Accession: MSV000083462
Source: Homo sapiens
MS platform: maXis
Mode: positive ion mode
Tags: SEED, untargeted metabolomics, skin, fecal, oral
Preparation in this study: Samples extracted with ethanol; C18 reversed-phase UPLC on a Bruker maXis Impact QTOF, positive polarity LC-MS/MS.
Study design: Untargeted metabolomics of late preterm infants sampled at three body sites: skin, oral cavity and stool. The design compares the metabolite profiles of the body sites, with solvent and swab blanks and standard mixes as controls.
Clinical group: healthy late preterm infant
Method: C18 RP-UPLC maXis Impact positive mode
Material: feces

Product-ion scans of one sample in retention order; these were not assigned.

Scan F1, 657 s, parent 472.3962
Top: [165.0913; 430.3824]
High: [164.0829; 431.3877]
Mid: [166.0962; 205.1222; 207.1025; 432.3912]
Low: [136.0894; 147.0821; 180.9891; 430.2967; 431.2921; 431.3359]

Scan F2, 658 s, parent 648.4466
Top: [648.4456]
Mid: [117.0919; 155.0820; 174.0714; 175.1347; 186.1236; 203.0930; 232.1117; 249.0630; 337.1055; 447.2921; 505.3430; 563.3743; 621.4227]
Low: [108.0861; 149.0599; 204.0936; 233.1123; 251.0563; 262.1345; 290.1547; 307.1032; 331.2130; 380.2488; 389.2499; 409.2691; 481.2373; 597.3116]

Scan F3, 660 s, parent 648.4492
Top: [648.4462]
High: [174.0729]
Mid: [117.0930; 203.0922; 204.0931; 209.0343; 232.1119; 247.0479; 249.0618; 261.1318; 262.1358; 337.1049; 389.2537; 447.2966; 505.3379; 563.3784; 621.4243]
Low: [154.0564; 157.1015; 175.1369; 207.0146; 233.1751; 307.1014; 309.1083; 351.2269; 365.1533; 439.2891; 539.2799]

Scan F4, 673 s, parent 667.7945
Top: [667.7950]
Mid: [174.0725; 203.0942; 233.1137; 380.2559; 389.2511; 438.2902; 438.7918; 447.2934; 467.3136; 496.3302; 505.3367; 525.3560; 563.3819; 621.4199]
Low: [117.0925; 155.0817; 175.0697; 232.1133; 244.1666; 261.1370; 307.1098; 331.2117; 371.2434; 390.2513; 409.7780; 467.8151; 622.4236]

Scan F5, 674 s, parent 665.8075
Top: [117.0894; 155.0797; 174.0733; 232.1123; 261.1356; 389.2579; 447.2935; 505.3365; 563.3826; 621.4252]
High: [99.0817; 157.1228; 161.0862; 175.1319; 203.0938; 209.0341; 233.1737; 249.0644; 331.2113; 342.2208; 380.2469; 409.2643; 429.2807; 438.2889; 467.3112; 564.3797; 622.4257; 662.5495]

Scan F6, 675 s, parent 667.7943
Top: [667.7933]
Mid: [117.0920; 155.0810; 174.0728; 175.1347; 203.0931; 365.1496; 389.2541; 438.2948; 505.3391; 563.3779; 621.4234]
Low: [209.0325; 232.1150; 233.1786; 249.0629; 251.0568; 261.1319; 331.2128; 342.2236; 380.2581; 409.2709; 423.1897; 438.7890; 447.2928; 467.3111; 525.3503; 597.3121]

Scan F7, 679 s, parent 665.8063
Top: [495.2667; 551.3312; 607.3948]
High: [439.2066; 496.2729; 552.3327; 608.4025; 663.4533]
Mid: [99.0815; 203.0968; 313.1996; 342.2213; 380.2462; 383.1382; 389.2548; 409.7713; 438.2958; 440.2094; 447.2993; 448.2934; 467.3177; 505.3370; 553.3381; 563.3804; 609.4009; 621.4261; 662.5567; 663.5393]

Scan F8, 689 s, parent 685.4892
Top: [117.0922; 203.0944; 233.1773; 389.2525; 447.2956; 496.3341; 505.3392; 506.3387; 525.3535; 563.3868; 621.4172; 679.4655]
High: [174.0717; 232.1157; 249.0606; 261.1355; 313.2008; 409.2647; 438.2942; 467.3135]

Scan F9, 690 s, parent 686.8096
Top: [686.8089]
Mid: [117.0936; 380.2447; 389.2581; 409.2782; 438.2898; 438.7928; 447.2964; 554.9000; 563.3752; 597.3217; 679.4481]
Low: [99.0835; 232.1113; 247.0455; 429.2928; 467.3167; 496.3327; 525.3597]

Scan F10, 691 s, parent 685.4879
Top: [117.0953; 380.2432; 438.2911; 447.2955; 505.3413]
High: [99.0819; 174.0733; 175.1326; 203.0892; 313.1984; 389.2491; 390.2541; 496.3367; 563.3884; 621.4196; 680.4651]

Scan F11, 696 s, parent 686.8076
Top: [686.8060]
Mid: [203.0955; 313.2076; 389.2555; 438.2942; 447.2930; 467.8141; 505.3316; 612.4269]

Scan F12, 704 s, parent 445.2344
Top: [443.3356]
High: [445.2350]
Mid: [179.0702; 259.0359; 315.0958; 333.1148; 389.1720]

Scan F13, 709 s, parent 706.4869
Top: [706.4883]
High: [365.1377]
Mid: [366.1395; 380.2511; 389.2470; 438.2945; 447.2967]
Low: [117.0920; 155.0779; 157.1046; 157.1233; 175.1348; 313.1982; 409.2679; 409.7667; 429.2848; 467.3146; 467.8137; 487.3310; 496.3279; 496.8307; 505.3458; 554.3760; 563.3787; 621.4158; 622.4269; 679.4652; 680.4636]

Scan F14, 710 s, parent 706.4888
Top: [706.4880]
Mid: [365.1368; 389.2490; 409.2739; 438.2892; 447.2982; 467.3116; 505.3384; 563.3834; 679.4579]
Low: [99.0822; 117.0905; 157.1044; 175.1355; 186.1275; 233.1749; 331.2140; 351.2245; 366.1419; 380.2411; 429.2869; 438.7900; 467.8167; 496.3331; 525.3532; 554.3845; 621.4206; 622.4162]

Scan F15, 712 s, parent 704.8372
Top: [365.1345]
High: [117.0917; 438.2990; 447.2965; 496.3331; 505.3422]
Mid: [155.0790; 157.1032; 186.1240; 232.1180; 233.1771; 331.2097; 351.2270; 380.2435; 389.2513; 430.2951; 467.3115; 467.8144; 496.8386; 506.3369; 525.8568; 563.3763; 583.3941; 621.4213; 679.4583; 680.4623]

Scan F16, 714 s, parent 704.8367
Top: [365.1387; 380.2490; 438.2884]
High: [117.0929; 175.1331; 232.1238; 351.2287; 389.2498; 409.2607; 409.7658; 438.7901; 447.2942; 467.3117; 496.3287; 505.3356; 525.8500; 563.3747; 584.4069; 621.4279; 679.4684]

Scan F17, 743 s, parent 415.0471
Top: [149.0601]
High: [105.0344; 283.0258]
Mid: [150.0620; 150.9813; 194.9742; 195.0098; 212.9832; 238.9984]
Low: [106.0370; 168.9945; 174.8996; 192.9079; 210.9892; 220.9904; 230.9988; 238.9138; 240.0067; 257.0106; 265.0124; 281.0323; 284.0293]

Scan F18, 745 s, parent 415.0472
Top: [149.0598]
High: [105.0330; 283.0280]
Mid: [150.0629; 150.9841; 194.9735; 195.0108; 212.9848; 239.0002]
Low: [151.9867; 168.9937; 176.9997; 204.9703; 215.0198; 220.9887; 226.8955; 230.9941; 257.0107; 265.0190; 266.9114; 281.0298; 284.0305; 415.0476]
